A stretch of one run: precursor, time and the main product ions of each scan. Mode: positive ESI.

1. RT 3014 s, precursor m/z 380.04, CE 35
above 20% of base peak | 310.01, 310.96, 311.93
5-20% | 312.99
below 5% | 334.04, 338.92

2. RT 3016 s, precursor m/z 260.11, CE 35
above 20% of base peak | 98.08, 242.12
5-20% | 99.09, 218.00, 243.15
below 5% | 140.09, 219.01, 238.70, 239.71, 240.60

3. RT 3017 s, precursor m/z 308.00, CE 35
above 20% of base peak | 202.05, 244.05, 245.06, 265.86, 280.09
5-20% | 175.07, 209.20, 260.83, 262.97, 266.92, 267.99, 281.00, 287.67, 290.03

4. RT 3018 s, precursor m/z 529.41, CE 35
above 20% of base peak | 368.07, 482.17, 483.04, 483.90, 484.90, 486.83, 487.95, 488.96, 498.50, 506.70
5-20% | 369.10, 509.86, 510.87, 511.82

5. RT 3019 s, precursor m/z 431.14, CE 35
above 20% of base peak | 269.13
5-20% | 270.14

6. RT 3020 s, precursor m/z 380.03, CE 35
above 20% of base peak | 310.99, 311.95
5-20% | 310.01, 313.05
below 5% | 333.55, 334.90, 337.24, 338.27, 348.14

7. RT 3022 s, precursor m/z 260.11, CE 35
above 20% of base peak | 98.04, 242.16
5-20% | 99.08, 140.03, 217.96, 243.18
below 5% | 217.24, 218.98, 220.03, 239.61

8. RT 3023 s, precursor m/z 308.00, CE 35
above 20% of base peak | 201.95, 244.01, 245.05, 265.88, 280.00
5-20% | 175.05, 208.13, 209.11, 260.98, 263.11, 266.91, 267.91, 280.97, 288.97

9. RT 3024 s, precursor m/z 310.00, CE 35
above 20% of base peak | 203.98, 244.07, 245.09, 246.04, 267.93, 282.02
5-20% | 177.03, 202.03, 247.05, 265.11, 268.92, 281.05, 283.11, 288.72

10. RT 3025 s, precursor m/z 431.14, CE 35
above 20% of base peak | 269.16
5-20% | 270.13

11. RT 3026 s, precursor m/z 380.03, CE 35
above 20% of base peak | 309.98, 311.03, 311.95

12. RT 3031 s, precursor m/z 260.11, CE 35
above 20% of base peak | 98.09, 242.15
5-20% | 99.15, 218.01, 243.17
below 5% | 140.06

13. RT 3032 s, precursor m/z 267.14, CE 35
above 20% of base peak | 194.94
below 5% | 240.12, 249.12, 254.10

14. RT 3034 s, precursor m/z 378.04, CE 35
above 20% of base peak | 309.27, 309.99
5-20% | 308.03, 311.02

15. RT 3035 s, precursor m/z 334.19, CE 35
above 20% of base peak | 171.86, 234.90, 261.93
5-20% | 162.93, 261.19, 287.16, 291.89, 292.90, 293.98
below 5% | 145.13, 263.00, 288.16, 304.82, 314.96

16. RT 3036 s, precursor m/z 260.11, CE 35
above 20% of base peak | 98.02, 242.14
5-20% | 98.94, 217.97, 243.14
below 5% | 140.05

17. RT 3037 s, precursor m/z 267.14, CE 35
above 20% of base peak | 194.94
below 5% | 240.01, 249.09, 254.15

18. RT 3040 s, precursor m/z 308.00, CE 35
above 20% of base peak | 201.99, 244.10, 245.09, 265.96, 280.00
5-20% | 174.97, 208.07, 209.15, 267.00, 281.12
below 5% | 180.11, 203.02, 223.04, 237.94

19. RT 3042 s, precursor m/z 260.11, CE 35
above 20% of base peak | 98.04, 242.10
5-20% | 99.06, 218.00, 243.07
below 5% | 140.13

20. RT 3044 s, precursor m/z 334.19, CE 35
above 20% of base peak | 171.99, 234.93, 261.93, 287.21
5-20% | 163.07, 261.22, 292.02, 293.01, 293.93
below 5% | 145.09, 263.05, 288.13, 291.37, 315.27

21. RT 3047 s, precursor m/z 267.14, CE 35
above 20% of base peak | 194.96
below 5% | 202.05, 204.13, 238.15, 240.05, 249.17, 254.17

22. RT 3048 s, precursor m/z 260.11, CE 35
above 20% of base peak | 98.04, 242.11
5-20% | 99.01, 140.06, 218.00, 243.07

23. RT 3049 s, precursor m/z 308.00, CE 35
above 20% of base peak | 201.97, 244.09, 245.09, 265.90, 279.99
5-20% | 174.93, 208.09, 209.10, 266.91, 281.10
below 5% | 180.29, 203.05, 216.02, 238.09

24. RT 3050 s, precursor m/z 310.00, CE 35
above 20% of base peak | 204.02, 244.06, 245.06, 246.06, 267.92, 282.03
5-20% | 177.05, 202.00, 209.09, 247.05, 267.14, 280.05, 281.18, 283.02

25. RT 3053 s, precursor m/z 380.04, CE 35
above 20% of base peak | 310.01, 311.03, 311.95
below 5% | 313.08

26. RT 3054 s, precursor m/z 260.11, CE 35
above 20% of base peak | 98.09, 242.18
5-20% | 99.12, 218.09, 243.13
below 5% | 140.08

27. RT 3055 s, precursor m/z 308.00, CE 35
above 20% of base peak | 201.97, 244.05, 245.12, 265.90, 280.02
5-20% | 175.10, 208.03, 209.08, 266.96, 281.07
below 5% | 180.27, 203.07, 210.10, 223.08

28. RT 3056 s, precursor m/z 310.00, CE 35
above 20% of base peak | 204.04, 244.02, 245.07, 246.00, 267.93, 282.02
5-20% | 177.11, 202.01, 209.16, 247.02, 266.92, 268.91, 281.00, 283.07

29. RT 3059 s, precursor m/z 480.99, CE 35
above 20% of base peak | 437.95, 439.94
5-20% | 438.96, 441.02, 457.56
below 5% | 455.57, 456.77

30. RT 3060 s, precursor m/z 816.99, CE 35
above 20% of base peak | 438.01, 440.03, 441.99
5-20% | 242.08, 344.06, 346.04, 439.21, 441.01, 457.49, 531.92, 533.94, 619.06
below 5% | 443.02, 535.87

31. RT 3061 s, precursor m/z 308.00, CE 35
above 20% of base peak | 202.00, 244.08, 245.10, 265.93, 280.01
5-20% | 174.98, 208.07, 209.13, 266.89, 280.98
below 5% | 180.08, 216.11, 222.94, 237.98

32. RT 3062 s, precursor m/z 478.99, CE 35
above 20% of base peak | 438.00
5-20% | 439.02, 455.49

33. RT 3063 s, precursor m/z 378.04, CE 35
above 20% of base peak | 309.21, 310.01
5-20% | 310.98
below 5% | 308.02

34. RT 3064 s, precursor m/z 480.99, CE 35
above 20% of base peak | 438.01, 440.00
5-20% | 439.19, 441.00, 457.53
below 5% | 455.64, 456.63

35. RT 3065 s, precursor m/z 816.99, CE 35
above 20% of base peak | 437.97, 439.94, 441.88
5-20% | 242.07, 343.98, 345.96, 348.01, 439.07, 440.90, 531.93, 534.00
below 5% | 457.54, 536.11, 619.07

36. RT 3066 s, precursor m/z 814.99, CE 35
above 20% of base peak | 437.92, 439.98
5-20% | 242.02, 343.98, 346.05, 438.96, 441.03, 442.06, 531.97, 533.91, 617.11
below 5% | 455.66, 457.46, 619.05

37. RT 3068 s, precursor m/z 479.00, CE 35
above 20% of base peak | 437.99
5-20% | 438.98, 455.45

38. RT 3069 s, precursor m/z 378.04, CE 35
above 20% of base peak | 309.24, 309.99
5-20% | 307.99, 310.99

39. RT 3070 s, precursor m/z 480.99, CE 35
above 20% of base peak | 437.98, 440.00
5-20% | 439.19, 441.02, 457.50

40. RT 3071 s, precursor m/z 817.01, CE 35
above 20% of base peak | 438.00, 440.00, 441.92
5-20% | 242.06, 343.91, 345.95, 348.08, 438.98, 441.00, 442.88, 457.47, 533.90
below 5% | 532.01, 619.11

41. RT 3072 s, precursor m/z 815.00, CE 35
above 20% of base peak | 438.00, 439.15, 440.02
5-20% | 242.08, 343.99, 346.05, 441.03, 442.02, 455.51, 457.47, 531.94, 533.93, 617.06, 619.14

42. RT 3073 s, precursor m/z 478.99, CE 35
above 20% of base peak | 437.94
5-20% | 438.94, 455.55

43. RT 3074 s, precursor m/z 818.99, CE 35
above 20% of base peak | 437.97, 440.02, 441.01, 441.99
5-20% | 242.21, 344.03, 345.97, 347.94, 439.33, 442.96, 443.94, 457.48, 533.92, 535.97

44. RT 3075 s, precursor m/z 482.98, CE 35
above 20% of base peak | 439.98, 441.13, 441.95
5-20% | 442.96, 457.66, 458.81, 459.65
below 5% | 457.02

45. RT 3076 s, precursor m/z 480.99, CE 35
above 20% of base peak | 439.96
5-20% | 437.97, 438.94, 440.94, 457.61
below 5% | 456.74

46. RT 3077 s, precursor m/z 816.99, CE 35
above 20% of base peak | 438.04, 440.03, 441.98
5-20% | 242.08, 343.97, 346.03, 347.98, 439.15, 440.98, 457.45, 532.00, 534.01, 535.98, 619.12

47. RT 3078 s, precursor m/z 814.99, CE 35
above 20% of base peak | 438.03, 440.01
5-20% | 242.21, 343.93, 345.93, 439.16, 441.00, 441.97, 455.82, 531.99, 533.99, 617.01, 619.16
below 5% | 533.02

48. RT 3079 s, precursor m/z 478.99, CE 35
above 20% of base peak | 438.03
5-20% | 438.96, 455.55

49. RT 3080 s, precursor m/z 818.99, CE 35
above 20% of base peak | 437.88, 440.04, 441.13, 442.00
5-20% | 345.98, 347.98, 439.34, 443.06, 443.99, 457.49, 459.51, 533.89, 536.01, 621.00

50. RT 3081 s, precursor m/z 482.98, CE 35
above 20% of base peak | 439.97, 441.04, 441.95
5-20% | 442.93, 457.59, 459.48

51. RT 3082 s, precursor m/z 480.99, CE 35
above 20% of base peak | 438.00, 439.24, 440.00
5-20% | 440.96, 455.60, 457.57
below 5% | 456.80

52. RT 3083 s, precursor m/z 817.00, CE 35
above 20% of base peak | 437.96, 439.95, 441.93
5-20% | 242.02, 344.00, 346.04, 348.00, 439.12, 440.95, 457.51, 531.94, 533.99, 535.93, 619.04

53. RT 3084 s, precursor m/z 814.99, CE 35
above 20% of base peak | 344.05, 437.96, 439.98
5-20% | 242.13, 342.08, 346.00, 439.04, 441.00, 442.03, 455.41, 457.66, 531.87, 534.01, 617.19

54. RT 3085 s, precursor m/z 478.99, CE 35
above 20% of base peak | 437.99
5-20% | 438.99, 455.56

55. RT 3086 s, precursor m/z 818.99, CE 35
above 20% of base peak | 439.93, 441.17, 441.95
5-20% | 242.05, 244.03, 343.89, 346.04, 348.15, 438.00, 442.96, 444.00, 533.91, 536.01
below 5% | 535.03

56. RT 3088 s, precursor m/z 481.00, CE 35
above 20% of base peak | 439.94
5-20% | 437.95, 439.09, 440.93, 457.57

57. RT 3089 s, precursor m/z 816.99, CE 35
above 20% of base peak | 345.97, 437.97, 440.00, 441.09, 442.00
5-20% | 242.16, 344.02, 348.08, 439.24, 457.45, 531.90, 534.03, 535.93, 619.09

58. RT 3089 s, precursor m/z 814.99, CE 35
above 20% of base peak | 437.95, 440.02
5-20% | 242.09, 343.91, 346.00, 439.04, 441.08, 442.06, 455.50, 457.55, 531.92, 533.13, 533.98, 617.05

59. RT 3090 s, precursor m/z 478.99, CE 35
above 20% of base peak | 437.93
5-20% | 439.03, 455.61

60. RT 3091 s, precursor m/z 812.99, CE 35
above 20% of base peak | 437.97, 439.97, 680.52, 737.02, 738.01, 802.38
5-20% | 343.96, 439.05, 531.95, 681.39, 788.35, 789.00, 794.18, 802.99

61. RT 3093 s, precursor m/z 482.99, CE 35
above 20% of base peak | 439.95, 441.02, 441.99
5-20% | 443.07, 459.62
below 5% | 457.66, 458.72

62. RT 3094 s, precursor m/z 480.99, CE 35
above 20% of base peak | 438.03, 440.01
5-20% | 439.23, 441.02, 457.53
below 5% | 455.62, 456.66

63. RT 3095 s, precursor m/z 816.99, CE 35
above 20% of base peak | 437.94, 439.98, 441.99
5-20% | 242.08, 344.06, 345.97, 347.94, 438.97, 440.99, 532.09, 533.98, 535.86, 618.87
below 5% | 457.71

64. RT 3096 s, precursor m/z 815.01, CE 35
above 20% of base peak | 438.00, 439.93
5-20% | 242.06, 343.95, 346.05, 438.96, 440.88, 441.87, 531.90, 533.94, 619.19
below 5% | 341.94, 455.67, 617.05

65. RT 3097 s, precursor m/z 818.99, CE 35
above 20% of base peak | 439.93, 441.92
5-20% | 242.09, 344.08, 346.02, 348.04, 438.04, 439.31, 440.97, 442.94, 444.05, 534.06, 535.87
below 5% | 459.35

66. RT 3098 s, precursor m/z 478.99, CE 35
above 20% of base peak | 437.96
5-20% | 438.94, 455.54

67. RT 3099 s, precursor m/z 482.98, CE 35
above 20% of base peak | 440.01, 441.06, 441.99
5-20% | 443.01, 458.76, 459.58
below 5% | 457.99

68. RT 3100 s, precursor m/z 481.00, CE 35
above 20% of base peak | 438.06, 440.02
5-20% | 439.24, 440.95, 457.51
below 5% | 455.50, 456.73

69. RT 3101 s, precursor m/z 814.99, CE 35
above 20% of base peak | 343.94, 437.93, 438.90, 440.02
5-20% | 241.96, 345.95, 441.05, 441.90, 457.43, 531.90, 534.05, 619.18
below 5% | 243.96, 342.03

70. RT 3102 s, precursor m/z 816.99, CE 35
above 20% of base peak | 438.03, 439.95, 441.93
5-20% | 242.22, 343.94, 346.01, 348.12, 438.98, 440.93, 457.71, 531.99, 534.07, 619.05
below 5% | 536.02

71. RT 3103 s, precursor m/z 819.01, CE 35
above 20% of base peak | 439.93, 441.96
5-20% | 242.14, 244.06, 344.08, 346.01, 348.01, 437.97, 440.98, 443.06, 444.00, 459.62, 533.98, 536.02

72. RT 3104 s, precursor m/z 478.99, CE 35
above 20% of base peak | 437.94
5-20% | 438.91, 455.53
below 5% | 454.78, 456.55

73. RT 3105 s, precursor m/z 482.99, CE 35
above 20% of base peak | 440.04, 441.01, 441.98
5-20% | 442.98, 457.65, 459.29

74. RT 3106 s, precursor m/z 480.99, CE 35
above 20% of base peak | 439.94
5-20% | 437.95, 438.96, 440.92, 457.52

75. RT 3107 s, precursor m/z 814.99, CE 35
above 20% of base peak | 438.01, 439.96, 442.00
5-20% | 242.24, 343.93, 345.95, 438.99, 440.94, 457.58, 532.01, 534.01, 617.02, 619.13
below 5% | 455.84

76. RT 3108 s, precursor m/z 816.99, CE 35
above 20% of base peak | 437.89, 440.03, 441.97
5-20% | 242.22, 343.99, 345.99, 348.13, 439.21, 441.05, 457.64, 531.89, 533.92, 536.00, 619.06

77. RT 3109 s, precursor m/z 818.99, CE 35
above 20% of base peak | 346.10, 438.01, 439.92, 441.11, 441.91, 442.92, 444.08
5-20% | 242.07, 348.10, 439.26, 459.21, 533.93, 534.96, 536.05

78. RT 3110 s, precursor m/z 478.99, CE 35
above 20% of base peak | 437.97
5-20% | 438.99, 455.62

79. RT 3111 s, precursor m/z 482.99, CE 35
above 20% of base peak | 439.92, 440.97, 441.92
5-20% | 442.97, 458.71, 459.61
below 5% | 457.55

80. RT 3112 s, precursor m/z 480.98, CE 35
above 20% of base peak | 439.99
5-20% | 439.01, 440.96, 457.50
below 5% | 437.96

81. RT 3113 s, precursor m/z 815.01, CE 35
above 20% of base peak | 437.97, 439.99
5-20% | 242.08, 343.95, 346.02, 439.01, 440.96, 442.06, 455.54, 457.56, 531.96, 533.94, 617.08, 619.10

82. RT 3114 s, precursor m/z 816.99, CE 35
above 20% of base peak | 438.00, 440.02, 441.98
5-20% | 242.18, 344.00, 345.98, 347.92, 439.26, 441.04, 457.70, 532.03, 533.99, 535.90, 619.15

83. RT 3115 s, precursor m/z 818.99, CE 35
above 20% of base peak | 439.95, 440.91, 441.94
5-20% | 241.99, 345.99, 348.12, 437.97, 439.22, 443.00, 443.97, 457.47, 459.48, 534.09, 535.91

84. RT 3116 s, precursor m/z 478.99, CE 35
above 20% of base peak | 437.94
5-20% | 438.95, 455.59

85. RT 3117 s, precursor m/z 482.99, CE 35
above 20% of base peak | 440.01, 440.99, 441.98
5-20% | 443.08, 457.60, 459.63
below 5% | 458.60

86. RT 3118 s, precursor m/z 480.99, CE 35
above 20% of base peak | 440.04
5-20% | 438.00, 439.18, 440.97, 457.51

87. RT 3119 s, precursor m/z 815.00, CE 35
above 20% of base peak | 438.01, 439.99
5-20% | 242.04, 342.00, 343.96, 345.95, 439.02, 440.94, 441.92, 457.42, 531.93, 533.97
below 5% | 455.64, 619.04

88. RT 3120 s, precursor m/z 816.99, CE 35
above 20% of base peak | 345.96, 437.94, 440.03, 441.98
5-20% | 242.14, 343.98, 348.07, 439.23, 441.05, 443.01, 457.55, 531.91, 533.96, 619.13

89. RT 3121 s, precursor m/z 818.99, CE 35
above 20% of base peak | 440.02, 441.19, 442.07, 533.94, 535.87
5-20% | 242.14, 344.00, 345.94, 347.91, 437.50, 438.11, 443.02, 443.97, 457.52

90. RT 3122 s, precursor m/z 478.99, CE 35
above 20% of base peak | 437.97
5-20% | 438.99, 455.57

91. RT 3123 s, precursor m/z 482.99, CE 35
above 20% of base peak | 440.08, 441.28, 442.01
5-20% | 442.97, 457.58
below 5% | 459.51

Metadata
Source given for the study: Lotus japonicus
Mass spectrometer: LTQ-FT (Thermo Fisher Scientific)
Sample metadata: tissue: stem; ecotype: B-129; organism: Lotus japonicus
Dataset: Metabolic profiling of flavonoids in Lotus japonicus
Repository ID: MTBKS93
